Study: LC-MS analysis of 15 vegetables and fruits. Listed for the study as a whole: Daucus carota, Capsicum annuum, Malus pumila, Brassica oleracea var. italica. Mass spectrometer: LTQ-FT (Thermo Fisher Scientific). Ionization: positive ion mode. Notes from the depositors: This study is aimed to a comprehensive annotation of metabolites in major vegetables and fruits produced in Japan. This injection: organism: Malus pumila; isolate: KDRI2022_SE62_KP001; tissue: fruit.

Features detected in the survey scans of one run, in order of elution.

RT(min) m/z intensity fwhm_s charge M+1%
37.31 372.128 4.5e5 35 1 17
37.31 400.160 3.2e5 35 1 20
37.31 559.109 1.1e5 40 2 73
37.31 736.157 1.1e5 25 2 74
37.31 673.221 1.0e5 44 - -
37.31 677.022 8.6e4 83 - -
37.31 614.741 7.7e4 52 - -
37.31 612.645 5.7e4 79 - -
37.31 671.961 5.5e4 83 - -
37.31 964.824 5.4e4 62 - -
37.31 905.716 4.1e4 17 - -
37.31 615.793 4.0e4 74 - -
37.39 867.211 9.1e5 39 1 47
37.39 377.084 5.4e4 44 - -
37.39 962.242 5.3e4 44 - -
37.55 645.180 6.5e4 14 - -
37.70 388.254 1.5e5 17 - -
37.70 371.227 1.3e5 17 - -
37.70 577.133 1.2e5 40 - -
37.70 416.285 4.8e4 17 - -
37.70 673.087 4.1e4 35 - -
37.76 747.087 4.9e4 73 - -
37.88 291.086 2.7e5 32 1 17
37.95 519.243 1.2e6 16 1 28
37.95 387.201 3.1e5 19 1 21
37.95 1097.385 1.7e5 16 1 58
37.95 564.303 7.0e4 19 1 23
37.95 748.642 4.0e4 43 - -
37.99 1174.321 1.4e5 31 1 63
37.99 289.070 8.4e4 15 - -
38.03 579.149 8.7e6 40 1 34
38.03 1157.291 4.6e5 35 1 62
38.21 428.248 4.6e4 15 - -
38.28 400.217 3.8e5 19 1 19
38.28 405.172 5.8e4 15 - -
38.39 1443.347 6.1e4 34 1 77
38.51 613.269 9.5e5 14 1 29
38.51 630.296 1.7e5 14 1 30
38.51 866.203 1.3e5 36 2 90
38.51 289.164 1.3e5 14 1 12
38.51 451.217 8.7e4 14 - -
38.51 635.251 7.4e4 14 - -
38.51 327.107 7.1e4 27 - -
38.63 1010.235 9.4e4 36 2 116
38.68 471.127 4.9e4 30 1 21
38.74 576.285 1.7e5 13 - -
38.74 559.259 7.1e4 13 1 25
38.74 397.206 3.9e4 13 - -
38.79 1154.268 5.9e4 68 2 102
38.91 355.102 3.1e5 25 1 17
38.91 330.173 9.7e4 18 1 18
38.91 372.128 9.1e4 25 1 18
38.97 432.280 1.6e5 15 1 20
38.97 415.253 9.7e4 15 1 18
39.11 400.217 6.5e4 22 - -
39.20 387.201 1.3e5 21 1 19
39.27 867.211 4.6e6 34 - -
39.27 870.221 1.7e5 34 - -
39.27 884.239 1.1e5 34 1 48
39.27 605.165 4.0e4 28 1 28
39.50 868.215 2.2e6 34 1 31
39.50 327.107 9.3e4 25 1 19
39.50 577.133 6.4e4 41 - -
39.57 865.195 7.4e4 112 - -
39.57 722.174 7.0e4 21 2 66
39.68 964.826 4.3e4 70 - -
39.73 1155.275 1.2e6 31 1 62
39.73 843.098 5.1e4 45 - -
39.73 748.644 4.9e4 31 - -
39.73 615.788 4.2e4 42 - -
39.73 674.484 3.8e4 39 - -
39.79 353.144 4.5e5 25 1 15
39.79 370.170 2.4e5 25 1 19
39.79 335.133 2.2e5 21 1 14
39.79 643.222 1.7e5 21 1 32
39.79 673.223 1.0e5 40 - -
39.79 675.749 8.8e4 69 - -
39.79 614.738 7.1e4 45 - -
39.79 397.206 6.9e4 18 - -
39.79 747.096 5.5e4 32 - -
39.79 759.190 5.5e4 28 - -
39.79 750.204 5.3e4 43 - -
39.79 398.201 4.7e4 18 - -
39.85 291.086 3.6e6 28 1 17
39.85 439.217 1.7e5 18 - -
39.85 747.090 4.5e4 86 - -
39.92 598.192 6.0e4 21 - -
39.92 581.163 4.6e4 31 - -
39.92 426.050 3.9e4 35 - -
40.09 504.337 4.6e4 14 - -
40.14 476.306 1.2e5 17 1 25
40.14 459.279 6.6e4 14 - -
40.26 722.173 2.2e5 28 2 86
40.26 1443.342 1.3e5 34 1 79
40.34 516.237 1.7e5 18 1 24
40.34 434.201 1.2e5 21 - -
40.50 867.210 1.0e6 33 1 48
40.55 339.107 7.3e5 26 1 18
40.55 1153.261 4.0e4 88 - -
40.60 866.203 2.7e5 51 2 89
40.60 867.707 6.1e4 33 - -
40.65 1156.280 1.6e5 35 - -
40.65 577.133 4.9e4 44 - -
40.70 357.118 1.2e5 20 1 18
40.70 387.128 3.8e4 23 - -
40.77 1010.235 1.9e5 35 2 110
40.83 1154.268 1.1e5 58 2 104
40.83 1155.773 5.2e4 40 - -
40.88 1155.274 3.1e5 35 - -
40.93 1157.284 5.8e4 38 - -
41.07 1298.303 3.7e4 62 2 135
41.13 579.149 2.5e5 37 1 31
41.13 520.332 9.1e4 17 - -
41.13 434.201 5.3e4 30 1 29
41.13 503.305 3.8e4 17 - -
41.27 1299.306 4.0e4 72 - -
41.45 339.107 5.8e5 21 1 18
41.45 356.133 4.3e4 21 - -
41.45 384.165 3.9e4 21 - -
41.51 563.154 5.7e4 29 1 38
41.51 361.089 3.6e4 26 - -
41.56 471.243 7.9e4 18 1 20
41.69 851.216 5.3e4 28 1 47
42.04 564.358 6.1e4 20 1 32
42.19 520.274 6.6e4 14 - -
42.32 585.181 7.0e4 21 - -
42.41 867.210 2.3e5 28 1 49
42.54 339.107 3.8e4 26 - -
42.60 741.180 7.9e4 73 1 38
42.76 464.247 4.0e4 28 - -
43.02 369.117 4.2e4 24 - -
43.16 1029.244 3.8e4 31 1 57
43.22 441.232 5.7e5 20 1 21
43.22 463.214 1.3e5 20 - -
43.22 458.259 3.6e4 16 - -
43.41 579.149 1.2e6 27 1 34
43.41 590.301 9.4e4 16 - -
43.41 331.157 6.7e4 27 - -
43.48 1155.274 9.9e4 27 1 71
43.48 510.236 6.6e4 30 1 22
43.54 503.248 3.8e5 19 1 28
43.54 599.196 9.7e4 16 - -
43.54 371.206 6.6e4 15 - -
43.60 515.191 7.2e4 34 1 22
43.79 429.172 1.4e5 20 1 20
43.79 424.217 9.6e4 16 - -
43.79 867.208 6.8e4 31 1 46
43.79 245.138 5.2e4 20 - -
43.99 414.233 4.0e5 18 1 18
43.99 419.188 1.4e5 18 1 18
43.99 435.161 4.9e4 14 - -
44.06 487.214 9.7e4 26 1 20
44.06 482.259 7.7e4 17 1 30
44.06 510.290 3.8e4 14 - -
44.06 465.232 3.6e4 26 - -
44.11 503.248 1.6e5 18 1 32
44.30 615.207 5.0e4 21 - -
44.46 841.347 5.1e4 20 - -
44.54 465.102 1.7e5 24 1 23
44.63 414.233 1.4e5 20 - -
44.63 419.188 4.8e4 20 - -
44.94 569.186 4.4e6 22 1 31
44.94 275.091 4.6e5 22 1 16
44.94 437.144 7.9e4 17 - -
44.94 591.168 7.4e4 27 1 36
44.94 586.213 7.3e4 17 - -
44.94 407.133 5.6e4 17 - -
44.94 675.752 4.4e4 47 - -
45.08 411.222 1.1e5 18 - -
45.37 331.172 7.1e4 21 - -
45.37 309.190 6.8e4 16 - -
45.72 667.296 1.1e5 19 - -
45.97 674.485 3.9e4 19 - -
46.05 435.091 2.1e5 22 1 21
46.12 448.217 1.8e5 23 1 22
46.12 269.138 1.7e5 23 - -
46.12 453.173 1.7e5 18 1 20
46.12 431.190 8.7e4 23 - -
46.12 469.146 6.9e4 18 - -
46.19 667.296 1.1e5 18 1 43
46.43 711.206 3.8e4 23 - -
46.63 453.172 5.3e4 15 - -
46.68 603.169 1.3e5 22 1 37
46.68 614.740 4.5e4 79 - -
46.68 245.092 4.2e4 22 - -
46.68 747.089 3.6e4 327 - -
46.75 291.097 1.3e6 27 1 15
46.75 581.187 1.3e5 22 1 32
46.75 313.079 1.0e5 31 1 17
46.75 308.124 9.8e4 27 - -
46.75 329.053 7.6e4 31 - -
46.75 675.750 5.0e4 205 - -
46.75 619.141 4.8e4 22 - -
46.75 673.221 4.8e4 174 - -
46.75 439.230 4.3e4 20 - -
46.75 598.214 4.3e4 22 - -
46.75 336.155 3.6e4 22 - -
46.75 612.646 3.6e4 159 - -
47.04 435.091 3.7e5 20 1 22
47.04 741.216 3.9e4 25 - -
